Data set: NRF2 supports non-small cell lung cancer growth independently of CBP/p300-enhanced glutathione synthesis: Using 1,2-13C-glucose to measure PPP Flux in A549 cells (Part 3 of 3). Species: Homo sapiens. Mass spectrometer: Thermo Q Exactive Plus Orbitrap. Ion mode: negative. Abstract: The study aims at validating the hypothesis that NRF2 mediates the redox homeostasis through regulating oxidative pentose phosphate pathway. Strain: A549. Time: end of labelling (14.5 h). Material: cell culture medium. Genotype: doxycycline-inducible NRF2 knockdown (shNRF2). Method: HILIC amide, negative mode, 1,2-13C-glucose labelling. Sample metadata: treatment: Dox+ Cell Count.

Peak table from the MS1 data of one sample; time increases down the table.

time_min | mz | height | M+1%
2.03 | 219.054 | 9.5e4 | -
2.03 | 242.176 | 9.4e4 | -
2.03 | 310.036 | 6.7e5 | 15
2.03 | 431.229 | 4.4e5 | 23
2.03 | 60.019 | 2.3e5 | -
2.03 | 187.046 | 1.7e5 | -
2.03 | 166.017 | 1.4e5 | -
2.03 | 201.016 | 8.5e4 | -
2.03 | 186.076 | 7.6e4 | -
2.03 | 315.181 | 7.3e4 | -
2.04 | 266.115 | 1.6e6 | 16
2.04 | 119.946 | 7.1e5 | -
2.04 | 176.038 | 6.1e5 | -
2.04 | 230.034 | 3.1e5 | -
2.04 | 122.975 | 3.0e5 | -
2.04 | 173.828 | 1.9e5 | -
2.04 | 129.990 | 1.5e5 | -
2.04 | 125.899 | 1.4e5 | -
2.04 | 166.834 | 1.2e5 | -
2.04 | 150.889 | 1.2e5 | -
2.04 | 277.096 | 1.1e5 | -
2.04 | 127.947 | 1.1e5 | -
2.04 | 302.091 | 9.9e4 | -
2.04 | 245.043 | 8.0e4 | -
2.04 | 98.966 | 7.3e4 | -
2.04 | 130.991 | 1.6e6 | -
2.04 | 213.017 | 1.6e6 | 8
2.04 | 135.970 | 1.3e6 | -
2.04 | 173.003 | 9.2e5 | -
2.04 | 121.943 | 2.4e5 | -
2.04 | 195.077 | 2.3e5 | -
2.04 | 186.924 | 2.2e5 | -
2.04 | 126.904 | 2.0e5 | -
2.04 | 217.011 | 1.9e5 | -
2.04 | 327.067 | 1.8e5 | -
2.04 | 241.030 | 1.6e5 | -
2.04 | 159.844 | 1.6e5 | -
2.04 | 277.033 | 1.5e5 | -
2.04 | 61.019 | 1.5e5 | -
2.04 | 304.014 | 1.5e5 | -
2.04 | 400.101 | 1.4e5 | -
2.04 | 265.038 | 1.1e5 | -
2.04 | 242.103 | 9.8e4 | -
2.04 | 241.050 | 8.9e4 | -
2.04 | 247.021 | 7.4e4 | -
2.04 | 138.030 | 7.3e4 | -
2.05 | 137.035 | 1.5e6 | -
2.05 | 167.836 | 1.3e6 | -
2.05 | 132.899 | 1.2e6 | -
2.05 | 160.935 | 5.9e5 | -
2.05 | 371.105 | 3.8e5 | -
2.05 | 162.841 | 3.0e5 | -
2.05 | 159.905 | 3.0e5 | -
2.05 | 138.889 | 1.9e5 | -
2.05 | 342.078 | 1.7e5 | -
2.05 | 168.835 | 1.6e5 | -
2.05 | 373.102 | 1.4e5 | -
2.05 | 137.985 | 1.3e5 | -
2.05 | 195.810 | 1.2e5 | -
2.05 | 202.828 | 1.2e5 | -
2.05 | 275.981 | 1.2e5 | -
2.05 | 284.775 | 1.1e5 | -
2.05 | 199.804 | 9.7e4 | -
2.05 | 323.961 | 8.8e4 | -
2.05 | 161.935 | 7.9e4 | -
2.05 | 158.039 | 7.8e4 | -
2.05 | 222.990 | 7.7e4 | -
2.05 | 314.083 | 7.3e4 | -
2.05 | 171.831 | 7.7e5 | -
2.05 | 103.972 | 6.2e5 | -
2.05 | 174.963 | 4.9e5 | 14
2.05 | 220.970 | 4.5e5 | -
2.05 | 105.969 | 2.8e5 | -
2.05 | 170.832 | 2.4e5 | -
2.05 | 150.886 | 1.4e5 | -
2.05 | 173.967 | 1.1e5 | -
2.05 | 469.141 | 1.1e5 | -
2.05 | 344.075 | 7.9e4 | -
2.05 | 210.842 | 7.8e4 | -
2.05 | 399.107 | 7.3e4 | -
2.06 | 248.846 | 5.1e5 | -
2.06 | 238.913 | 2.8e5 | -
2.06 | 222.968 | 2.8e5 | -
2.06 | 85.998 | 2.5e5 | -
2.06 | 78.950 | 2.2e5 | -
2.06 | 96.968 | 1.8e5 | -
2.06 | 60.019 | 1.7e5 | -
2.06 | 251.945 | 1.6e5 | -
2.06 | 172.829 | 1.3e5 | -
2.06 | 166.983 | 1.3e5 | -
2.06 | 171.888 | 1.2e5 | -
2.06 | 323.020 | 1.1e5 | -
2.06 | 262.784 | 1.1e5 | -
2.06 | 328.062 | 9.3e4 | -
2.06 | 268.801 | 9.3e4 | -
2.06 | 212.033 | 7.1e4 | -
2.06 | 124.990 | 3.8e5 | -
2.06 | 192.958 | 3.1e5 | -
2.06 | 125.899 | 2.1e5 | -
2.06 | 228.027 | 2.0e5 | -
2.06 | 60.001 | 1.5e5 | -
2.06 | 204.825 | 1.5e5 | -
2.06 | 442.142 | 1.1e5 | -
2.06 | 385.228 | 9.8e4 | -
2.06 | 278.758 | 9.6e4 | -
2.06 | 98.060 | 8.0e4 | -
2.06 | 116.971 | 3.4e5 | -
2.06 | 170.910 | 1.5e5 | -
2.06 | 161.841 | 1.4e5 | -
2.06 | 112.954 | 9.9e4 | -
2.06 | 173.885 | 8.4e4 | -
2.07 | 286.912 | 1.2e6 | -
2.07 | 232.924 | 5.9e5 | -
2.07 | 96.921 | 5.8e5 | -
2.07 | 235.953 | 3.0e5 | -
2.07 | 272.883 | 2.9e5 | -
2.07 | 287.911 | 1.9e5 | -
2.07 | 364.889 | 1.4e5 | -
2.07 | 234.921 | 1.3e5 | -
2.07 | 366.886 | 1.1e5 | -
2.07 | 290.905 | 7.2e4 | -
2.07 | 288.909 | 5.8e5 | -
2.07 | 123.901 | 5.3e5 | -
2.07 | 314.995 | 2.0e5 | -
2.07 | 138.038 | 1.0e5 | -
2.07 | 230.025 | 8.1e4 | -
2.08 | 144.869 | 1.5e6 | -
2.08 | 178.842 | 1.0e6 | -
2.08 | 172.957 | 5.0e5 | -
2.08 | 560.876 | 3.1e5 | -
2.08 | 100.932 | 2.6e5 | -
2.08 | 336.899 | 2.1e5 | -
2.08 | 268.901 | 1.9e5 | -
2.08 | 562.874 | 1.6e5 | -
2.08 | 135.019 | 1.4e5 | -
2.08 | 270.898 | 1.1e5 | -
2.08 | 233.924 | 1.0e5 | -
2.08 | 289.908 | 1.0e5 | -
2.08 | 134.944 | 1.0e5 | -
2.08 | 95.980 | 9.0e4 | -
2.08 | 335.902 | 8.6e4 | -
2.08 | 174.953 | 7.8e4 | -
2.08 | 209.934 | 9.5e5 | -
2.08 | 130.888 | 8.3e5 | 14
2.08 | 211.931 | 3.7e5 | 21
2.08 | 125.899 | 1.7e5 | -
2.08 | 137.939 | 1.1e5 | -
2.08 | 248.998 | 8.7e4 | -
2.08 | 367.872 | 8.2e4 | -
2.08 | 315.905 | 8.2e4 | -
2.08 | 247.041 | 7.6e4 | -
2.08 | 249.002 | 7.4e4 | -
2.09 | 346.872 | 1.4e6 | -
2.09 | 128.891 | 7.2e5 | -
2.09 | 350.867 | 2.0e5 | -
2.09 | 154.946 | 1.7e5 | -
2.09 | 277.978 | 9.3e4 | -
2.09 | 150.859 | 7.8e4 | -
2.10 | 153.868 | 3.3e5 | -
2.10 | 386.944 | 9.6e4 | -
2.10 | 146.866 | 1.5e6 | -
2.10 | 137.035 | 1.1e6 | -
2.10 | 118.968 | 1.3e5 | -
2.10 | 129.892 | 1.2e5 | -
2.10 | 190.970 | 7.3e4 | -
2.11 | 176.843 | 1.3e6 | -
2.11 | 132.867 | 1.1e6 | -
2.11 | 278.975 | 2.0e5 | -
2.11 | 339.927 | 7.3e4 | -
2.11 | 142.972 | 7.2e4 | -
2.11 | 180.839 | 7.2e5 | -
2.11 | 332.916 | 6.4e5 | 19
2.11 | 257.924 | 1.8e5 | -
2.11 | 134.864 | 7.3e5 | -
2.11 | 311.912 | 2.6e5 | -
2.11 | 168.913 | 2.4e5 | -
2.11 | 125.899 | 1.8e5 | -
2.12 | 130.956 | 8.4e5 | -
2.12 | 155.865 | 2.5e5 | -
2.12 | 243.046 | 1.9e5 | -
2.12 | 60.031 | 1.2e5 | -
2.12 | 275.935 | 9.1e4 | -
2.12 | 112.895 | 8.3e4 | -
2.12 | 348.869 | 9.7e5 | 5
2.12 | 249.100 | 4.7e5 | -
2.12 | 159.938 | 2.1e5 | -
2.12 | 60.019 | 1.8e5 | -
2.12 | 162.838 | 1.2e5 | -
2.12 | 140.975 | 8.6e4 | -
2.13 | 330.919 | 1.7e6 | 22
2.13 | 158.938 | 1.3e6 | 3
2.13 | 132.867 | 1.1e6 | -
2.13 | 258.921 | 7.0e5 | -
2.13 | 198.954 | 5.5e5 | -
2.13 | 257.939 | 5.2e5 | -
2.13 | 329.923 | 4.3e5 | -
2.13 | 136.862 | 3.4e5 | -
2.13 | 259.936 | 1.9e5 | -
2.13 | 66.008 | 1.1e5 | -
2.13 | 380.906 | 7.4e4 | -
